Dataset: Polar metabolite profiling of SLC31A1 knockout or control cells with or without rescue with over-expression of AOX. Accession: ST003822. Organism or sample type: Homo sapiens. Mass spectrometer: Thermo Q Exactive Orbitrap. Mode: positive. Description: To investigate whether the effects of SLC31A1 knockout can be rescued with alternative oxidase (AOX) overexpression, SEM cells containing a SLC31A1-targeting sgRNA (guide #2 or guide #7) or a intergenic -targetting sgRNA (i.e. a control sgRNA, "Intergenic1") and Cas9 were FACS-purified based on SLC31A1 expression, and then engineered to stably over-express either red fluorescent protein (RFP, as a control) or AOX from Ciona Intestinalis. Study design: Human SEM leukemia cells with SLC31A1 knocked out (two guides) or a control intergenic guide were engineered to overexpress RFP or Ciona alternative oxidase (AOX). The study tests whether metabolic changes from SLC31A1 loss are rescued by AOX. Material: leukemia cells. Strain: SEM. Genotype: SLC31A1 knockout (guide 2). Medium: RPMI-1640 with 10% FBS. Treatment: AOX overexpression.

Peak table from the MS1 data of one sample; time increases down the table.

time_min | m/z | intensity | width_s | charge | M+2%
7.61 | 162.105 | 4.5e4 | 9 | - | -
7.61 | 267.119 | 4.2e4 | 8 | - | -
7.61 | 253.092 | 4.2e4 | 14 | - | -
7.61 | 318.128 | 3.8e4 | 8 | - | -
7.61 | 498.145 | 3.4e4 | 9 | - | -
7.64 | 221.085 | 8.1e4 | 62 | - | -
7.64 | 212.055 | 7.0e4 | 37 | - | -
7.64 | 512.160 | 6.0e4 | 29 | - | -
7.64 | 79.029 | 5.9e4 | 32 | - | -
7.64 | 760.577 | 5.3e4 | 30 | - | -
7.64 | 459.072 | 4.3e4 | 11 | - | -
7.64 | 152.057 | 4.0e4 | 14 | - | -
7.64 | 380.154 | 4.0e4 | 15 | - | -
7.66 | 447.112 | 1.4e5 | 33 | - | -
7.66 | 351.042 | 1.4e5 | 12 | - | -
7.66 | 277.089 | 9.1e4 | 12 | - | -
7.66 | 144.102 | 9.0e4 | 18 | - | -
7.66 | 413.068 | 8.2e4 | 24 | - | -
7.66 | 336.128 | 5.7e4 | 45 | - | -
7.66 | 431.077 | 5.2e4 | 26 | - | -
7.66 | 193.143 | 4.2e4 | 23 | - | -
7.66 | 308.069 | 3.5e4 | 14 | - | -
7.69 | 329.061 | 3.0e5 | 15 | - | -
7.69 | 392.089 | 6.0e4 | 20 | - | -
7.71 | 246.097 | 2.2e5 | 27 | - | -
7.71 | 229.082 | 2.1e5 | 45 | - | -
7.71 | 510.145 | 8.8e4 | 17 | - | -
7.71 | 457.075 | 7.9e4 | 15 | - | -
7.71 | 361.074 | 7.0e4 | 35 | - | -
7.71 | 355.063 | 6.2e4 | 29 | - | -
7.71 | 386.168 | 4.9e4 | 14 | - | -
7.71 | 257.066 | 4.3e4 | 26 | - | -
7.71 | 124.063 | 4.1e4 | 9 | - | -
7.74 | 173.092 | 3.4e5 | 18 | - | -
7.74 | 170.129 | 1.7e5 | 30 | - | -
7.74 | 116.067 | 1.1e5 | 21 | - | -
7.74 | 494.150 | 9.1e4 | 14 | - | -
7.74 | 292.083 | 8.9e4 | 15 | - | -
7.74 | 256.045 | 6.1e4 | 16 | - | -
7.74 | 331.113 | 6.0e4 | 36 | - | -
7.74 | 168.077 | 4.6e4 | 11 | - | -
7.74 | 249.080 | 4.4e4 | 18 | - | -
7.74 | 240.050 | 3.4e4 | 8 | - | -
7.76 | 391.086 | 3.0e5 | 28 | - | -
7.76 | 244.129 | 9.8e4 | 19 | - | -
7.76 | 435.092 | 7.3e4 | 11 | - | -
7.76 | 209.003 | 6.7e4 | 13 | - | -
7.76 | 384.112 | 6.7e4 | 15 | - | -
7.76 | 389.068 | 5.4e4 | 9 | - | -
7.76 | 343.063 | 5.0e4 | 20 | - | -
7.76 | 211.071 | 4.8e4 | 18 | - | -
7.76 | 419.080 | 4.8e4 | 15 | - | -
7.79 | 354.082 | 2.7e5 | 12 | - | -
7.79 | 178.035 | 1.3e5 | 49 | - | -
7.79 | 250.111 | 1.3e5 | 21 | - | -
7.79 | 217.071 | 9.7e4 | 34 | - | -
7.79 | 353.086 | 8.2e4 | 6 | - | -
7.79 | 377.070 | 5.4e4 | 23 | - | -
7.79 | 356.118 | 5.1e4 | 10 | - | -
7.79 | 348.128 | 3.8e4 | 19 | - | -
7.81 | 359.038 | 3.3e5 | 9 | - | -
7.81 | 172.061 | 1.7e5 | 97 | - | -
7.81 | 335.096 | 1.1e5 | 46 | - | -
7.81 | 370.042 | 1.1e5 | 12 | - | -
7.81 | 358.042 | 1.0e5 | 7 | - | -
7.81 | 374.997 | 9.0e4 | 7 | - | -
7.81 | 270.118 | 7.3e4 | 24 | - | -
7.84 | 155.045 | 3.1e5 | 33 | - | -
7.84 | 294.118 | 8.9e4 | 42 | - | -
7.84 | 528.101 | 8.1e4 | 6 | - | -
7.86 | 130.159 | 1.8e5 | 109 | - | -
7.86 | 192.040 | 1.8e5 | 18 | - | -
7.86 | 194.118 | 1.7e5 | 109 | - | -
7.86 | 221.065 | 1.6e5 | 18 | - | -
7.86 | 316.063 | 1.5e5 | 46 | - | -
7.86 | 205.191 | 1.4e5 | 112 | - | -
7.86 | 403.097 | 1.2e5 | 45 | - | -
7.86 | 316.101 | 8.1e4 | 66 | - | -
7.86 | 121.040 | 7.6e4 | 9 | - | -
7.86 | 325.092 | 7.2e4 | 7 | - | -
7.86 | 394.104 | 7.1e4 | 10 | - | -
7.86 | 163.071 | 6.6e4 | 37 | - | -
7.86 | 349.075 | 6.5e4 | 18 | - | -
7.86 | 788.608 | 4.6e4 | 28 | - | -
7.89 | 326.088 | 3.0e5 | 13 | - | -
7.89 | 216.050 | 2.9e5 | 13 | - | -
7.89 | 331.043 | 2.8e5 | 13 | - | -
7.89 | 500.105 | 1.7e5 | 9 | - | -
7.89 | 194.085 | 1.2e5 | 31 | - | -
7.89 | 334.112 | 1.0e5 | 52 | - | -
7.89 | 384.091 | 8.8e4 | 15 | - | -
7.89 | 151.029 | 8.6e4 | 21 | - | -
7.89 | 370.133 | 7.7e4 | 60 | - | -
7.89 | 362.085 | 7.1e4 | 12 | - | -
7.89 | 330.047 | 7.1e4 | 12 | - | -
7.89 | 161.165 | 7.0e4 | 28 | - | -
7.89 | 205.082 | 6.8e4 | 34 | - | -
7.91 | 149.027 | 2.4e5 | 12 | - | -
7.91 | 196.060 | 1.8e5 | 24 | - | -
7.91 | 328.103 | 1.3e5 | 12 | - | -
7.91 | 277.074 | 1.3e5 | 31 | - | -
7.91 | 333.059 | 1.1e5 | 18 | - | -
7.91 | 148.097 | 1.1e5 | 22 | - | -
7.91 | 178.123 | 1.0e5 | 42 | - | -
7.91 | 154.044 | 8.5e4 | 21 | - | -
7.91 | 347.003 | 6.2e4 | 7 | - | -
7.94 | 195.061 | 3.3e5 | 42 | - | -
7.94 | 192.041 | 3.1e5 | 19 | - | -
7.94 | 306.129 | 2.2e5 | 15 | - | -
7.94 | 385.127 | 2.2e5 | 18 | - | -
7.94 | 471.113 | 2.2e5 | 9 | - | -
7.94 | 297.097 | 1.5e5 | 12 | - | -
7.94 | 502.121 | 1.2e5 | 12 | - | -
7.94 | 400.123 | 1.1e5 | 7 | - | -
7.94 | 264.107 | 1.0e5 | 37 | - | -
7.94 | 279.090 | 7.0e4 | 70 | - | -
7.96 | 192.043 | 2.9e5 | 19 | - | -
7.96 | 160.024 | 2.3e5 | 36 | - | -
7.96 | 258.061 | 2.2e5 | 49 | - | -
7.96 | 292.114 | 1.9e5 | 19 | - | -
7.96 | 247.129 | 1.7e5 | 15 | - | -
7.96 | 302.052 | 1.3e5 | 10 | - | -
7.96 | 319.022 | 1.1e5 | 7 | - | -
7.96 | 140.071 | 1.1e5 | 10 | - | -
7.96 | 143.045 | 8.5e4 | 39 | - | -
7.96 | 325.030 | 8.3e4 | 9 | - | -
7.96 | 158.081 | 7.6e4 | 54 | - | -
7.96 | 159.186 | 6.4e4 | 49 | - | -
7.99 | 363.091 | 3.2e5 | 21 | - | -
7.99 | 366.114 | 2.9e5 | 9 | - | -
7.99 | 446.052 | 1.8e5 | 6 | - | -
7.99 | 499.056 | 1.4e5 | 7 | - | -
7.99 | 413.061 | 1.3e5 | 12 | - | -
7.99 | 192.038 | 1.2e5 | 12 | - | -
7.99 | 342.045 | 1.2e5 | 12 | - | -
7.99 | 582.126 | 1.1e5 | 19 | - | -
7.99 | 494.150 | 9.8e4 | 16 | - | -
7.99 | 245.113 | 9.5e4 | 27 | - | -
7.99 | 374.107 | 8.9e4 | 52 | - | -
7.99 | 305.001 | 7.0e4 | 9 | - | -
7.99 | 227.066 | 6.9e4 | 26 | - | -
7.99 | 442.118 | 6.8e4 | 31 | - | -
7.99 | 359.107 | 6.8e4 | 73 | - | -
7.99 | 192.065 | 6.2e4 | 16 | - | -
7.99 | 470.112 | 5.0e4 | 10 | - | -
8.01 | 173.021 | 3.6e5 | 10 | - | -
8.01 | 173.056 | 3.4e5 | 75 | - | -
8.01 | 178.071 | 3.2e5 | 37 | - | -
8.01 | 338.049 | 3.1e5 | 7 | - | -
8.01 | 566.132 | 2.9e5 | 16 | 1 | -
8.01 | 215.055 | 2.7e5 | 30 | - | -
8.01 | 810.128 | 2.4e5 | 16 | 1 | -
8.01 | 98.984 | 2.3e5 | 10 | - | -
8.01 | 340.046 | 2.2e5 | 7 | - | -
8.01 | 719.053 | 2.2e5 | 7 | - | -
8.01 | 160.060 | 2.0e5 | 33 | - | -
8.01 | 344.089 | 1.8e5 | 10 | - | -
8.01 | 362.107 | 1.7e5 | 46 | - | -
8.01 | 430.090 | 1.6e5 | 37 | - | -
8.01 | 336.052 | 1.5e5 | 7 | - | -
8.01 | 167.034 | 1.5e5 | 40 | - | -
8.01 | 233.085 | 1.5e5 | 39 | - | -
8.01 | 444.055 | 1.5e5 | 6 | - | -
8.01 | 193.047 | 1.4e5 | 22 | - | -
8.01 | 146.045 | 1.3e5 | 60 | - | -
8.01 | 285.013 | 1.1e5 | 9 | - | -
8.01 | 177.043 | 9.6e4 | 6 | - | -
8.01 | 140.011 | 9.4e4 | 13 | - | -
8.01 | 200.017 | 8.3e4 | 18 | - | -
8.01 | 572.143 | 7.3e4 | 9 | - | -
8.01 | 127.050 | 6.6e4 | 99 | - | -
8.01 | 129.066 | 6.6e4 | 31 | - | -
8.01 | 133.069 | 5.8e4 | 24 | - | -
8.01 | 538.140 | 5.5e4 | 12 | - | -
8.01 | 455.121 | 4.7e4 | 21 | - | -
8.04 | 210.061 | 2.8e5 | 28 | - | -
8.04 | 213.098 | 2.1e5 | 79 | - | -
8.04 | 227.103 | 1.8e5 | 22 | - | -
8.04 | 482.094 | 1.5e5 | 12 | - | -
8.04 | 246.061 | 1.4e5 | 49 | - | -
8.04 | 602.155 | 1.4e5 | 21 | - | -
8.04 | 124.039 | 1.3e5 | 36 | - | -
8.04 | 287.076 | 1.3e5 | 15 | - | -
8.04 | 199.071 | 1.2e5 | 27 | - | -
8.04 | 139.039 | 9.2e4 | 49 | - | -
8.04 | 290.086 | 8.7e4 | 79 | - | -
8.04 | 554.131 | 8.4e4 | 25 | - | -
8.04 | 322.112 | 7.0e4 | 51 | - | -
8.04 | 152.071 | 6.5e4 | 17 | - | -
8.04 | 376.133 | 5.8e4 | 52 | - | -
8.06 | 308.078 | 2.3e5 | 15 | - | -
8.06 | 208.082 | 1.7e5 | 36 | - | -
8.06 | 304.065 | 1.6e5 | 33 | - | -
8.06 | 185.045 | 1.6e5 | 37 | - | -
8.06 | 206.066 | 1.4e5 | 36 | - | -
8.06 | 214.091 | 1.2e5 | 84 | - | -
8.06 | 410.072 | 1.1e5 | 10 | - | -
8.06 | 399.087 | 1.0e5 | 22 | - | -
8.06 | 200.055 | 1.0e5 | 54 | - | -
8.06 | 329.086 | 9.7e4 | 49 | - | -
